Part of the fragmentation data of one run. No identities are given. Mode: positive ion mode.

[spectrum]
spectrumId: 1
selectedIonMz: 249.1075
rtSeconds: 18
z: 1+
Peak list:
80.9480,8%
83.0217,24%
85.0283,6%
129.0030,9%
136.0482,100%
143.0193,8%
146.0687,20%
147.0135,26%
155.0184,7%
155.0538,20%
173.0292,7%
180.8938,14%
189.0749,21%
226.0345,7%

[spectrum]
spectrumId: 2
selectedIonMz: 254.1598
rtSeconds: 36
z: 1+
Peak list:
103.0388,9%
131.0488,6%
162.0920,5%
163.0984,5%
164.1062,10%
174.0532,5%
176.0716,5%
190.1232,6%
195.1124,8%
199.1654,4%
208.0995,6%
208.1332,100%
222.2123,4%
236.1280,9%

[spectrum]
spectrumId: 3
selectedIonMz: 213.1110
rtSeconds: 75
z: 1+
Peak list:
84.9596,5%
111.0803,18%
123.0804,7%
149.0954,5%
153.0907,9%
167.0701,10%
169.0864,10%
195.0640,8%
195.1006,13%
195.1506,5%
213.1094,100%

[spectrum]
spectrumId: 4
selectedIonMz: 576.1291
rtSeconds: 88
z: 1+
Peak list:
192.0331,19%
210.0437,82%
228.0543,15%
233.0584,3%
236.0229,48%
254.0336,100%
272.0442,6%
327.1017,30%
345.1126,8%
353.0819,7%
371.0911,4%
397.0709,62%
415.0814,31%
438.0981,3%

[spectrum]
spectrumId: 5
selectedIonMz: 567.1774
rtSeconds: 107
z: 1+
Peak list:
116.0020,8%
134.0124,4%
142.0174,11%
160.0284,11%
192.0335,7%
206.0480,16%
218.0499,7%
259.0757,100%
260.0596,9%
277.0863,78%
344.1292,15%
468.9646,4%
523.1870,5%
567.1776,11%

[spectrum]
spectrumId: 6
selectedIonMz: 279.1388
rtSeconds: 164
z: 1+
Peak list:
107.0492,14%
117.0699,14%
123.0441,8%
131.0491,13%
132.0572,8%
135.0805,12%
145.0650,8%
199.0753,17%
211.0755,79%
223.0757,11%
225.0911,51%
237.0911,75%
251.1072,8%
279.1401,100%

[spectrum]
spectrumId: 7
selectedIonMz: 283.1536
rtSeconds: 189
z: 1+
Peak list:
83.0492,6%
93.0698,10%
95.0856,8%
97.0647,9%
99.0441,44%
109.0645,6%
123.0805,12%
125.0597,17%
137.0961,8%
165.0907,15%
183.1017,6%
223.1331,8%
265.1425,10%
283.1515,100%

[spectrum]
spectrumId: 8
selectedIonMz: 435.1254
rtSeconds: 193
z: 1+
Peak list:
85.0287,3%
109.0655,2%
167.0711,5%
181.0491,11%
233.0810,7%
259.0941,100%
377.1942,3%
417.1542,3%
417.2237,7%
418.4407,2%

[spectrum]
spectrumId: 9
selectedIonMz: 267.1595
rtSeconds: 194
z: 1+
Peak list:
85.0649,22%
97.0648,26%
99.0440,25%
107.0856,16%
111.0805,19%
127.1116,17%
145.1012,16%
151.1119,16%
163.1116,25%
169.1224,14%
181.1223,100%
249.1476,14%
249.1850,26%
267.1573,57%

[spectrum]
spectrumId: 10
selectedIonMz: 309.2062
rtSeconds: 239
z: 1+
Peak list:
93.0700,12%
95.0854,12%
97.0649,11%
99.0440,25%
107.0854,11%
109.0650,11%
121.1012,12%
123.0806,14%
133.1008,12%
163.1118,16%
205.1217,21%
273.1853,11%
291.1953,24%
309.2041,100%

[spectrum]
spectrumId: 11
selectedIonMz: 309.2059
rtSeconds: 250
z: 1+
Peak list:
81.0699,9%
95.0856,10%
99.0440,9%
99.0802,9%
109.0649,9%
119.0857,11%
123.0806,10%
125.0961,16%
149.0967,11%
151.1115,14%
163.1117,8%
273.1846,9%
291.1953,21%
309.2040,100%

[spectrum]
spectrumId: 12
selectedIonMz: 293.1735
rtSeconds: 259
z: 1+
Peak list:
81.0700,9%
93.0698,11%
95.0855,14%
99.0443,10%
105.0697,9%
107.0855,12%
119.0857,8%
121.1010,9%
123.0804,14%
137.0961,9%
147.1169,10%
149.0962,9%
275.2006,12%
293.1727,100%

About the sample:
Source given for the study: Homo sapiens
Acquired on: Q Exactive
Preparation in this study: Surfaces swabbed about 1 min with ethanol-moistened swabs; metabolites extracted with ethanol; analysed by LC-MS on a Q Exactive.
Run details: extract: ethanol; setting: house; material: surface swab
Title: Homechem LCMS data
